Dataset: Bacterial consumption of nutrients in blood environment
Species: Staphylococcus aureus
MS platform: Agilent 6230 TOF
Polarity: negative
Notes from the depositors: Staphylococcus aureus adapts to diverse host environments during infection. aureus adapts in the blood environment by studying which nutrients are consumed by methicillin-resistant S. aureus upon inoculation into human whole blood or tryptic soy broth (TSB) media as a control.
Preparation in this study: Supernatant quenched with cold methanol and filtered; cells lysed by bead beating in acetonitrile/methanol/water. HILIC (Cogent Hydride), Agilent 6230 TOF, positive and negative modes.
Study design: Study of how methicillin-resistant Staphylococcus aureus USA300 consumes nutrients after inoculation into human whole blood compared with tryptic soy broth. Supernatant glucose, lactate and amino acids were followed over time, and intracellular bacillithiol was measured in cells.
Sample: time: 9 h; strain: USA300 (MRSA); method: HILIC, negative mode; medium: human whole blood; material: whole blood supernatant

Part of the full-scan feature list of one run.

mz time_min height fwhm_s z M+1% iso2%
466.872 16.23 7.1e3 36 - - -
522.832 16.24 7.6e3 22 - - -
490.865 16.24 6.2e3 8 - - -
392.896 16.26 1.1e4 9 - - -
175.964 16.26 7.1e3 25 - - -
1037.994 16.28 8.9e3 12 - - -
252.935 16.28 6.5e3 14 - - -
354.917 16.29 6.9e3 7 - - -
498.836 16.29 6.7e3 7 - - -
452.860 16.31 7.2e3 93 - - -
484.869 16.31 6.5e3 26 - - -
281.939 16.33 9.4e3 25 - - -
444.883 16.33 6.8e3 27 - - -
318.927 16.33 6.4e3 58 - - -
160.974 16.34 9.6e3 11 - - -
362.935 16.34 8.9e3 19 - - -
338.901 16.34 8.3e3 78 - - -
440.879 16.36 8.7e3 19 - - -
128.969 16.38 1.5e4 22 - - -
290.937 16.38 1.0e4 6 - - -
209.960 16.39 1.9e4 7 - - -
211.954 16.39 8.4e3 8 - - -
524.829 16.41 6.3e3 48 - - -
456.871 16.43 6.1e3 33 - - -
231.955 16.44 6.6e3 20 - - -
312.908 16.48 7.5e3 26 - - -
128.971 16.49 1.5e4 97 - - -
306.925 16.49 9.1e3 11 - - -
352.913 16.49 6.8e3 15 - - -
1037.992 16.51 8.1e3 13 - - -
566.856 16.51 7.9e3 39 - - -
436.870 16.51 6.5e3 18 - - -
1021.628 16.53 1.2e4 19 - - -
211.961 16.53 8.0e3 10 - - -
454.856 16.54 6.0e3 11 - - -
262.930 16.58 8.8e3 22 - - -
388.883 16.58 7.9e3 10 - - -
486.867 16.58 6.6e3 44 - - -
206.960 16.59 7.6e3 52 - - -
116.927 16.59 6.0e3 67 - - -
